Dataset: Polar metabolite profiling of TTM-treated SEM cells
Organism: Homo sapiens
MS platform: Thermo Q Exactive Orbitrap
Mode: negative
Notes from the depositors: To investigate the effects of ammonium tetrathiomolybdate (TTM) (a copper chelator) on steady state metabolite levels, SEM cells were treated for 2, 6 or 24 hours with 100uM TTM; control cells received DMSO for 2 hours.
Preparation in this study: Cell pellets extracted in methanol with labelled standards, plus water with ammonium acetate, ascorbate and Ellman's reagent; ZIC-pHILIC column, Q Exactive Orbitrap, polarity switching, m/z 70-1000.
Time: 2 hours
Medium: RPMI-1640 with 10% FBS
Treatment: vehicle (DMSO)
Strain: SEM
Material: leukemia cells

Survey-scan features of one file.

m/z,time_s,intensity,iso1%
187.072,448,1.7e6,-
171.102,448,7.2e5,-
353.072,448,4.8e5,-
219.119,448,4.2e5,-
790.939,449,2.7e6,-
258.984,449,2.1e6,-
142.051,449,3.7e5,-
105.049,450,7.3e5,-
129.092,450,4.3e5,-
221.066,450,3.7e5,-
378.115,450,3.7e5,-
278.998,450,3.6e5,-
338.018,450,3.1e5,-
216.023,451,6.8e5,-
400.036,451,6.3e5,-
157.087,451,3.5e5,-
218.942,451,2.9e5,-
114.019,451,2.6e5,-
287.040,452,1.5e6,-
82.030,452,5.1e5,-
118.014,452,5.0e5,-
204.051,453,8.1e5,-
216.051,453,5.7e5,-
199.170,453,4.5e5,-
194.993,453,4.3e5,-
102.019,453,4.1e5,-
139.003,453,3.6e5,-
229.035,455,2.2e6,-
320.043,455,1.8e6,-
292.067,455,1.7e6,-
274.025,455,1.1e6,-
219.017,455,1.1e6,-
276.052,455,9.0e5,-
419.034,455,8.3e5,-
296.012,455,7.3e5,-
406.079,455,6.2e5,-
376.057,455,5.1e5,-
408.067,455,5.0e5,-
320.068,455,4.8e5,-
274.056,455,4.7e5,-
130.018,455,3.4e5,-
378.056,455,3.3e5,-
145.050,455,3.2e5,-
279.060,455,2.6e5,-
272.088,456,1.3e6,-
230.066,456,8.7e5,-
363.093,456,8.0e5,-
186.040,456,7.3e5,-
348.074,456,4.4e5,-
375.056,456,4.0e5,-
426.953,456,4.0e5,-
351.093,456,3.7e5,-
345.082,456,3.3e5,-
358.078,456,3.2e5,-
275.057,456,3.1e5,-
88.988,456,2.2e5,-
381.078,457,3.5e6,-
303.051,457,2.4e6,-
329.031,457,1.6e6,-
616.086,457,1.2e6,-
331.047,457,1.1e6,-
260.057,457,1.1e6,-
401.123,457,7.2e5,-
393.067,457,6.4e5,-
390.084,457,6.0e5,-
286.970,457,5.7e5,-
328.035,457,5.3e5,-
416.063,457,5.0e5,-
132.019,457,4.8e5,-
343.067,457,4.6e5,-
333.046,457,4.2e5,-
130.019,457,4.2e5,-
632.060,457,3.6e5,-
324.065,457,3.2e5,-
348.093,457,2.3e5,-
297.008,458,2.7e6,-
331.067,458,1.8e6,-
262.056,458,1.6e6,-
289.056,458,1.5e6,-
206.030,458,1.3e6,-
249.061,458,1.3e6,-
389.073,458,1.1e6,-
408.095,458,8.2e5,-
232.063,458,7.8e5,-
101.005,458,7.7e5,-
203.019,458,7.1e5,-
392.100,458,4.7e5,-
380.091,458,4.1e5,-
272.077,458,3.7e5,-
217.035,459,3.3e6,-
407.063,459,2.9e6,-
301.056,459,2.2e6,-
234.061,459,2.0e6,-
321.063,459,1.8e6,-
359.061,459,1.7e6,-
172.025,459,1.6e6,-
293.068,459,1.5e6,-
159.010,459,1.1e6,-
197.009,459,1.1e6,-
322.058,459,1.1e6,-
391.079,459,8.7e5,-
399.089,459,8.4e5,-
128.007,459,8.2e5,-
113.024,459,7.9e5,-
375.074,459,7.8e5,-
306.082,459,7.0e5,-
294.082,459,6.5e5,-
403.088,459,5.8e5,-
166.998,459,5.3e5,-
285.025,459,5.2e5,-
168.030,459,5.2e5,-
347.042,459,5.1e5,-
274.037,459,5.0e5,-
420.095,459,4.8e5,-
295.056,459,4.2e5,-
261.025,459,4.2e5,-
118.004,459,4.1e5,-
387.056,459,3.8e5,-
376.088,459,3.7e5,-
390.048,459,3.6e5,-
136.040,459,3.5e5,-
320.079,459,2.9e5,-
256.046,459,2.4e5,-
361.058,460,1.2e6,-
404.063,460,9.2e5,-
151.996,460,8.5e5,-
333.082,460,8.4e5,-
192.039,460,8.3e5,-
390.104,460,7.9e5,-
423.094,460,7.1e5,-
227.067,460,4.7e5,-
492.079,460,4.3e5,-
159.030,460,4.2e5,-
286.056,460,4.2e5,-
167.993,460,4.1e5,-
199.072,460,4.0e5,-
185.009,460,3.9e5,-
262.073,460,3.4e5,-
256.235,460,3.1e5,-
253.035,460,2.6e5,-
191.056,461,1.3e6,-
485.125,461,8.2e5,-
100.040,461,7.8e5,-
160.025,461,7.1e5,-
173.045,461,6.2e5,-
84.009,461,5.2e5,-
302.088,461,4.6e5,-
407.099,461,4.3e5,-
322.085,461,4.1e5,-
126.019,461,4.0e5,-
170.009,461,3.9e5,-
132.030,461,3.8e5,-
422.073,461,3.3e5,-
309.082,463,2.5e6,13
295.066,463,1.6e6,-
110.024,463,1.4e6,-
86.025,463,1.0e6,-
327.019,463,8.8e5,-
303.035,463,7.3e5,-
363.056,463,6.8e5,-
276.072,463,6.5e5,-
264.044,463,5.6e5,-
124.988,463,5.5e5,-
270.007,463,5.4e5,-
263.077,463,4.8e5,-
360.064,463,4.6e5,-
290.068,463,4.5e5,-
265.002,463,4.4e5,-
493.099,463,4.4e5,-
376.069,463,3.9e5,-
158.046,463,3.4e5,-
112.985,463,2.9e5,-
157.050,463,2.5e5,-
319.067,464,2.3e6,-
437.073,464,1.8e6,-
333.062,464,1.4e6,-
359.042,464,1.2e6,-
323.078,464,1.2e6,-
349.058,464,1.1e6,-
239.003,464,1.0e6,-
360.990,464,9.2e5,-
304.035,464,9.0e5,-
391.068,464,8.8e5,-
350.053,464,8.4e5,-
367.068,464,7.9e5,-
350.080,464,7.7e5,-
406.067,464,7.6e5,-
315.052,464,7.0e5,-
302.051,464,6.4e5,-
314.088,464,6.3e5,-
243.050,464,5.9e5,-
435.094,464,5.7e5,-
352.068,464,5.3e5,-
155.035,464,5.3e5,-
143.035,464,5.2e5,-
174.040,464,4.9e5,-
111.020,464,4.8e5,-
298.056,464,4.7e5,-
81.046,464,4.5e5,-
230.047,464,4.4e5,-
